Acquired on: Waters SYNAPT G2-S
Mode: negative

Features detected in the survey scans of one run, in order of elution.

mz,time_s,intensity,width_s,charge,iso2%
220.953,760,3.7e2,112,-,-
395.123,760,2.7e2,44,-,-
644.748,760,2.7e2,100,-,-
847.708,760,2.3e2,44,-,-
642.757,760,2.3e2,40,-,-
237.943,760,2.0e2,53,-,-
297.148,760,1.5e2,20,-,-
532.786,760,1.1e2,23,-,-
379.150,763,1.3e3,64,1,-
183.011,763,4.3e2,40,-,-
250.962,763,3.0e2,63,-,-
616.749,763,2.8e2,64,-,-
185.006,763,2.7e2,36,-,-
164.036,763,1.7e2,43,-,-
157.011,768,7.5e2,160,-,-
584.793,768,7.1e2,117,-,-
196.023,768,4.8e2,92,-,-
138.019,768,4.0e2,76,-,-
622.835,768,3.9e2,56,-,-
377.157,768,3.9e2,23,-,-
417.880,768,2.7e2,23,-,-
318.947,768,2.1e2,48,-,-
808.728,768,1.9e2,28,-,-
144.045,768,1.8e2,152,-,-
351.216,772,7.4e2,33,1,-
104.954,772,5.7e2,69,-,-
271.062,772,3.9e2,160,-,-
409.306,772,3.9e2,44,-,-
600.768,772,3.8e2,72,-,-
121.029,772,3.5e2,51,-,-
137.024,772,2.1e2,48,-,-
502.834,775,4.2e2,73,-,-
137.891,775,3.6e2,32,-,-
810.665,775,1.8e2,56,-,-
599.079,775,1.4e2,33,-,-
213.014,780,9.1e2,120,-,-
340.863,780,2.9e2,44,-,-
838.672,780,2.5e2,31,-,-
501.837,780,1.8e2,28,-,-
712.731,783,3.6e2,63,-,-
